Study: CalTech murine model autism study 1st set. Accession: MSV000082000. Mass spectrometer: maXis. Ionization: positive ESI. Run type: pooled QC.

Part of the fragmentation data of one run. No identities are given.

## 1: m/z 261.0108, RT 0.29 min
80.9471|100  82.9432|13  116.9551|3  203.0524|19  225.0338|4

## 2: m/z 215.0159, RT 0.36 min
76.0244|8  84.9588|7  101.0235|7  127.0340|5  128.0221|9  128.0680|5  128.9856|16  139.1113|4  144.0004|7  144.9926|7  145.0209|6  146.9970|5  149.9818|11  155.0457|11  165.0043|8  174.9920|5  183.0177|8  191.1258|5  193.0078|8  215.0151|100

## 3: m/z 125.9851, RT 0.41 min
84.9591|100

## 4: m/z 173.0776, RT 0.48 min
84.9574|4  94.0620|5  102.9697|5  116.9932|7  122.0204|8  130.9633|8  141.9706|5  144.0024|6  149.9392|13  149.9632|7  150.0151|6  152.0315|5  167.9433|6  173.0774|100

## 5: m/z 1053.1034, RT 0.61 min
101.9797|3  129.0482|13  130.8782|2  159.0309|2  250.8836|3  321.9133|2  415.8254|2  433.4502|3  460.9872|2  471.4402|3  475.5808|2  500.9232|3  512.5829|3  669.7321|3  723.8039|3  789.9941|4  807.9786|2  851.8220|3  922.0066|100  922.9406|3  923.0194|13  924.0123|3  924.9821|2  941.0639|3  944.9847|2

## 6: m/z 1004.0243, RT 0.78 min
291.0778|10  347.2604|6  364.9575|5  453.8998|4  454.4169|10  499.8424|14  527.7142|7  540.4584|11  552.7770|10  563.9658|5  565.8982|11  575.2911|9  622.0316|10  649.1234|7  736.9285|10  811.0621|5  834.6747|4  844.0698|9  868.6390|8  943.9841|100  944.9839|15

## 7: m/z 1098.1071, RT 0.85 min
130.9974|4  143.0535|2  160.0751|97  161.0783|16  176.9058|2  177.1015|100  178.1076|18  195.0113|3  388.8465|4  453.9801|4  458.3937|3  512.7355|3  584.5297|2  626.7502|2  675.9289|4  712.9972|3  789.9749|3  800.7078|3  876.5372|4  922.0001|6  935.8574|3  943.9939|4  944.9926|3  975.9879|4  996.6092|2  1005.9557|3  1029.9071|3  1047.9503|3

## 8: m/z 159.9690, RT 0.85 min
74.9506|4  97.9687|29  113.9662|26  114.9871|11  115.0511|6  115.9700|5  117.0578|9  131.9690|4  141.9403|10  141.9592|23  142.0696|10  143.9976|14  146.9655|6  159.9678|100

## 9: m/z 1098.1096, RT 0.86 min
142.8623|2  159.0698|4  160.0760|98  161.0788|16  176.0713|2  177.0767|8  177.1033|100  178.1037|14  181.0581|3  305.2447|2  451.9496|2  452.9449|2  532.5098|3  598.2737|3  602.7717|4  668.6638|3  789.9981|3  822.7457|2  901.9691|3  921.9997|12  922.9920|5  929.1144|3  944.0186|6  945.9997|3  962.5579|3  969.7518|2  1005.9695|4  1015.4299|2

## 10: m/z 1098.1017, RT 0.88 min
132.0683|2  159.0840|3  160.0750|94  161.0802|12  177.1022|100  178.1028|15  217.0859|2  291.0667|2  306.0818|2  646.7927|2  677.9772|2  747.2374|3  771.7341|2  789.9948|4  845.1559|3  922.0239|4  922.7509|2  944.9490|2

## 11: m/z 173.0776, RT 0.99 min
84.9602|44  97.0692|6  113.9623|11  120.9704|11  125.9829|27  128.9862|8  131.9435|8  143.9944|42  146.0290|7  150.0069|7  162.0072|16  173.0789|100

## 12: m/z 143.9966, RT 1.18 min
84.9591|43  86.9657|6  97.9672|10  98.0700|8  102.9689|24  119.9717|6  125.9877|26  126.0539|5  128.0619|10  131.0033|17  135.0038|5  143.9976|100

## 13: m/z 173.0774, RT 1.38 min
84.9574|16  120.9830|10  121.0060|8  125.9637|12  125.9861|15  131.9283|7  143.9859|9  150.0108|14  155.1077|4  155.9726|12  162.0090|7  173.0774|100

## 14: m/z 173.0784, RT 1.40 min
80.9467|5  84.9596|34  85.9550|4  88.9502|5  102.9695|8  111.9767|4  116.9686|8  125.9815|18  126.9889|6  137.9947|5  143.9948|7  144.9543|6  148.9747|5  151.0731|6  162.0077|18  166.9736|6  166.9948|7  167.9500|4  173.0770|100

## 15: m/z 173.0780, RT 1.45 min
84.9592|41  97.0618|8  121.0066|6  126.9908|8  138.9503|4  143.9959|6  144.9835|7  145.0205|7  148.9736|5  148.9987|6  149.9635|6  150.0141|13  168.9556|4  173.0763|100

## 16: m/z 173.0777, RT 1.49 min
84.9610|27  126.9978|5  143.9972|39  147.0053|12  149.9621|14  168.0130|6  173.0777|100

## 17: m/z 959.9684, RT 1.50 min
431.9188|8  443.3058|10  466.0986|15  509.1517|8  548.7669|10  620.9094|6  642.8257|9  655.5778|9  706.9907|6  726.8657|8  733.2954|10  789.9847|4  831.5451|8  891.6212|6  908.3871|7  922.0146|12  946.5020|6  957.9491|6  957.9905|15  959.9636|100

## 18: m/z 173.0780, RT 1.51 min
84.9588|24  131.9971|5  150.0161|12  162.0066|13  173.0781|100

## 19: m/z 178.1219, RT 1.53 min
84.9578|9  98.9752|9  100.9934|10  119.0496|13  123.1145|8  130.9981|18  150.0083|6  158.9786|6  167.0246|33  168.9620|5  169.0641|10  178.1237|100

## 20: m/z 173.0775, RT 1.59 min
84.9615|16  121.0065|8  142.9717|4  143.9973|7  148.0219|6  153.9786|5  166.9871|6  167.0162|15  170.9614|6  173.0767|100

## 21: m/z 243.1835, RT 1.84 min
102.0639|12  102.0905|31  124.1203|8  138.0211|4  177.0221|7  182.0519|10  186.9340|4  193.1370|21  202.1080|12  214.9378|6  215.1520|14  230.8908|7  243.1826|100

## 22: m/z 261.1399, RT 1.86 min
87.0335|12  131.0029|19  132.0972|16  133.1064|32  156.9973|7  175.9765|9  183.0153|7  186.0526|7  190.9371|11  193.9960|11  205.0367|13  237.0280|12  240.9190|8  243.1223|9  244.1219|11  250.8916|5  251.0416|7  252.0952|11  254.9614|9  261.1413|100

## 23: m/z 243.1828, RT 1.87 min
84.0893|4  102.0904|27  103.0965|2  113.9649|5  123.1157|10  142.0518|4  178.9788|3  187.9604|4  197.0495|2  215.1571|3  218.0020|3  221.0296|2  221.0674|2  234.1173|3  236.9412|3  243.1829|100

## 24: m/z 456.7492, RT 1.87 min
86.0944|30  116.0938|5  126.0656|6  127.0864|6  157.0955|22  158.0923|11  173.0556|6  173.0925|6  175.1243|9  180.0936|6  183.1498|6  185.0895|30  186.0874|5  219.9290|5  298.1769|8  329.1463|5  337.2075|5  344.1625|5  356.1748|6  376.8671|9  379.9901|6  381.9274|10  417.2162|7  437.7151|6  447.8106|8  447.8488|9  448.2277|5  456.7509|100

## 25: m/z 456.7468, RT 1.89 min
86.0962|4  153.0977|3  157.0937|11  171.1098|4  175.1211|4  180.0764|3  183.1505|3  185.0908|9  185.1128|4  192.8855|3  227.8492|4  248.9706|3  286.9863|3  298.1780|9  299.1773|3  303.0363|4  308.1622|8  308.6826|4  347.1581|3  352.9589|3  364.7057|6  365.2050|3  397.4794|3  417.1431|6  417.2155|3  429.1368|4  448.9256|4  456.7499|100

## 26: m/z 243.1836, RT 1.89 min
123.1194|13  128.1039|8  141.9490|9  146.9722|8  156.9922|8  162.9960|18  177.9552|11  178.1641|11  178.9799|10  184.9897|5  185.0613|12  191.1644|13  194.9112|7  198.0737|11  198.1364|12  222.9687|10  225.1000|8  243.1854|100

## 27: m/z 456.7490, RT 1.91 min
86.0887|8  87.0569|10  136.0628|10  145.1255|10  153.0994|8  156.9053|9  157.0968|33  175.1043|8  181.1008|15  185.0929|44  226.1029|9  232.1370|8  268.9197|10  270.1429|8  284.1385|10  298.1748|12  321.1609|11  331.2147|11  364.7037|10  374.0121|11  374.4469|9  381.0084|11  396.1004|10  410.0899|8  413.2324|8  413.7275|12  454.0907|15  456.7451|100

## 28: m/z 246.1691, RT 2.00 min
85.0284|83  119.0411|56  130.9939|46  144.1054|65  153.9527|48  161.9654|42  187.0105|40  187.0964|75  195.0048|54  203.8737|40  217.1629|40  227.0741|75  227.9333|67  228.1207|85  229.1702|69  232.9623|27  237.9544|100  241.1075|69

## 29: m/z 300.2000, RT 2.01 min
86.0956|4  123.1151|10  132.0480|5  137.0680|5  140.1376|4  143.0932|10  145.0503|8  150.0660|4  156.9976|4  159.0671|8  193.1374|11  198.1063|4  202.1070|16  203.1070|4  206.0466|4  216.1236|26  228.1319|4  230.1448|4  233.7402|5  234.1761|6  245.1471|8  247.9801|5  250.1566|16  251.1595|4  271.1675|4  272.1652|4  278.0043|4  300.1998|100

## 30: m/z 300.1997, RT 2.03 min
84.0814|2  99.0467|2  102.0929|3  103.0936|3  123.1154|6  143.0957|5  144.0699|2  159.0657|8  162.9919|2  176.0912|4  193.1387|33  194.1431|3  195.0228|2  202.1062|7  213.0411|2  216.0791|2  216.1245|8  217.1110|2  226.0274|2  227.1484|2  227.9178|3  234.1820|2  245.1452|2  271.9633|2  275.9276|2  277.9681|2  282.9948|2  300.1975|100

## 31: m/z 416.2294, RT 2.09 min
86.0961|10  123.1146|4  145.0496|12  149.0133|5  155.0009|7  160.0654|6  163.0800|5  168.9926|5  169.0794|9  171.0129|7  173.1295|9  202.1070|44  214.9409|5  215.9643|5  216.1196|6  223.0300|7  223.9269|8  238.9152|5  290.9256|9  327.2229|6  329.0539|7  359.2156|9  374.1281|9  386.9325|6  389.0450|6  409.8357|7  413.8161|6  416.2288|100

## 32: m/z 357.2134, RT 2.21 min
95.0157|7  96.0810|8  116.0415|9  123.1137|12  124.1155|8  125.0318|7  126.0573|8  133.0943|15  143.0921|10  145.0486|15  159.0624|30  166.1858|13  188.1083|12  193.1358|9  202.1068|34  206.9735|8  216.1224|20  217.1240|15  228.1179|9  234.0306|8  245.1527|17  250.1538|41  292.1970|8  312.1706|10  325.2268|8  349.0804|8  355.2422|14  357.2173|100

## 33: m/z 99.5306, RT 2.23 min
87.0025|21  88.0238|20  90.9465|13  96.0078|100  97.0241|19

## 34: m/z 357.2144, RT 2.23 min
99.0424|9  123.1189|32  143.0905|19  155.0629|8  157.0086|9  184.1689|8  202.1122|23  214.9864|15  216.1199|40  217.1187|8  228.1234|12  237.0621|8  243.1471|10  250.0809|15  250.1529|41  251.1580|10  252.1622|10  255.0637|8  260.0068|10  265.9900|9  267.1587|8  284.9197|8  307.6800|8  323.2212|9  331.1918|8  351.2025|10  355.2427|18  357.2160|100

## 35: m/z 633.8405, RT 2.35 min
89.0583|14  90.0658|7  105.1061|8  133.0687|13  133.0863|22  136.0099|8  136.0546|8  179.0071|9  277.1020|14  282.9121|8  283.1728|15  399.4480|9  459.2791|12  481.2570|8  497.4807|8  525.2924|10  539.4265|8  580.3380|10  587.8045|11  621.1005|8  622.3523|36  622.8459|28  623.3575|10  623.8400|12  630.8453|35  631.3505|30  631.8408|20  633.8366|100

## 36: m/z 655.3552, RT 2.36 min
99.0329|2  113.0619|3  133.0861|3  177.1075|5  277.0918|3  317.9286|3  320.7172|2  324.9656|3  331.1730|4  349.1783|3  437.1993|2  443.8586|2  459.2517|3  481.2638|5  514.9747|3  525.9571|2  559.8531|3  569.3235|3  585.2921|2  604.0001|2  637.1456|2  644.3586|11  644.8626|11  645.3724|3  652.3395|33  652.8613|23  653.3541|9  655.3505|100

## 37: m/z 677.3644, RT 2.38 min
89.0581|10  129.1046|3  133.0817|6  134.0855|2  155.1007|2  175.1003|3  177.1096|5  199.0946|4  249.0407|3  274.0895|3  283.1624|3  315.2071|3  327.1945|3  331.1655|3  349.1801|2  437.2337|4  439.2374|4  481.2608|3  498.9168|3  541.2949|3  560.2950|3  656.3868|6  666.3728|14  666.8659|9  674.3572|20  674.8842|29  675.3877|11  677.3660|100

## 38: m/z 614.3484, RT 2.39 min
86.0952|76  133.0850|9  145.0522|9  177.1059|14  225.1662|26  245.1792|12  380.1184|10  383.2630|13  383.2880|12  401.1138|10  443.1191|9  483.7446|10  492.7572|17  541.0764|11  541.3522|10  548.7972|94  549.3010|29  549.8079|22  568.5580|14  569.3533|18  570.0507|10  570.3503|12  585.2017|11  605.8476|18  606.3422|23  611.3293|19  612.3492|13  614.3465|100

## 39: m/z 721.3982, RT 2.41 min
89.0613|10  133.0845|19  134.0866|4  167.0214|4  177.1117|7  239.0796|3  261.1316|4  300.9920|3  358.9253|3  381.7273|3  393.2184|4  415.2363|3  419.2378|3  465.2661|3  481.2635|4  498.2413|3  510.3182|3  525.2757|4  569.3166|4  593.3533|3  710.4061|9  710.9019|11  711.3889|4  718.3809|19  718.9056|17  719.3988|28  719.8839|3  721.3989|100

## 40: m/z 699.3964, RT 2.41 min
87.0407|24  89.0597|20  133.0837|45  177.1098|46  188.9827|10  201.0813|10  283.1797|11  287.1544|17  316.1846|12  349.1845|10  371.2380|15  385.1873|16  393.2061|10  410.9637|11  437.2366|10  525.2985|13  537.2990|11  569.4000|15  655.8827|16  666.3877|10  684.8810|12  688.3902|52  688.8943|32  689.3774|12  696.3711|59  696.9026|100  697.3649|14  697.4070|33

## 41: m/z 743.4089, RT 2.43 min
89.0577|19  102.0680|3  107.0692|4  133.0866|9  177.1160|4  197.1200|3  221.1324|3  283.1768|3  371.2296|4  393.2120|5  394.2123|3  437.2460|7  481.2593|4  492.2873|4  525.2898|6  558.3200|5  569.3154|5  591.3627|5  613.3304|3  698.9466|3  721.9265|4  732.4124|5  733.3984|9  740.3986|28  740.9234|33  741.4285|15  741.6417|6  743.4086|100

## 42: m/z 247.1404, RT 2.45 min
102.9629|58  125.0722|40  130.0982|44  142.0854|36  144.0990|30  158.0938|98  164.9658|64  166.9664|22  167.0164|34  178.9845|46  188.0900|100  191.0124|64  193.0181|66  202.8263|74  203.0456|56  223.0730|42  230.1336|24  234.1028|66  239.9262|48  245.2811|28

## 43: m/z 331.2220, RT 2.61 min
114.0521|5  122.0677|1  130.0478|14  138.0559|2  142.0488|10  145.0259|2  156.0682|6  159.0775|10  181.0939|2  184.0286|2  184.0599|31  185.0602|2  202.0702|8  219.0896|2  219.1099|2  230.0422|2  237.1720|2  255.1032|1  275.1240|2  285.1895|2  293.0361|2  310.9220|2  314.1552|2  314.1937|2  314.2077|3  315.2064|2  329.2270|2  331.2218|100

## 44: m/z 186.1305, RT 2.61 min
77.0053|11  95.0836|10  99.0590|19  118.9651|7  125.0222|9  127.0817|19  128.0381|7  145.0854|12  149.0138|12  154.9369|9  161.9889|9  163.1154|100  164.1158|11  174.9584|10  177.0134|7  181.1226|48  181.9537|12  182.0994|7  183.1172|11  186.1300|67

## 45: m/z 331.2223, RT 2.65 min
114.0539|6  130.0025|3  130.0481|32  138.0243|3  138.0528|6  142.0506|46  143.0523|7  149.0109|3  156.0609|10  157.0674|6  159.0750|6  161.0020|3  173.0886|6  184.0604|65  202.0724|13  207.1178|4  219.0944|8  220.0897|4  230.0408|7  268.9619|4  285.2185|7  299.0597|3  301.9529|3  310.9330|3  314.0750|4  319.0160|4  329.2372|3  331.2221|100

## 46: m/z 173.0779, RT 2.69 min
114.0537|7  120.0104|9  131.9264|8  131.9511|9  132.0037|8  133.9287|11  149.9425|18  150.0147|24  155.1083|10  163.0345|7  171.0707|9  173.0778|100

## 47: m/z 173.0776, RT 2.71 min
99.0406|8  109.9724|6  122.0141|8  123.0161|8  126.9918|6  130.9662|9  131.9318|10  132.0037|7  150.0159|14  155.9750|6  159.9752|9  167.0206|7  173.0788|100

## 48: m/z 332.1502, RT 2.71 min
79.0168|9  110.8691|10  129.0490|9  130.0480|7  130.1208|8  142.0476|9  149.0554|9  160.0014|35  162.0125|10  167.0220|10  171.0151|18  172.9866|7  178.0072|8  184.9847|9  211.1212|8  220.0212|13  223.0231|8  227.2000|10  230.9377|10  231.7662|11  240.1141|8  253.9814|8  287.9941|8  299.6760|12  301.0142|7  307.2175|10  315.0879|10  332.1526|100

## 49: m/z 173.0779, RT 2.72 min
90.9007|3  103.9591|4  104.0091|6  131.9254|9  146.0723|6  149.0210|6  149.9416|5  150.0104|12  150.9798|9  156.1418|6  167.9461|9  173.0784|100

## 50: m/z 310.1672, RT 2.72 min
118.9984|7  121.0294|9  123.0435|6  125.0273|10  126.0544|7  131.0880|5  138.0211|100  140.0712|4  150.0566|7  155.0252|4  167.0225|5  178.0460|6  198.0443|30  202.0998|6  207.0553|5  215.2213|5  224.1547|5  226.0661|4  227.0377|6  228.0287|4  239.1037|5  265.2431|6  282.0050|6  290.8882|7  294.1375|5  303.0682|6  308.1885|6  310.1716|38

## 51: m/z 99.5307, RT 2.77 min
87.0041|100  96.0078|80
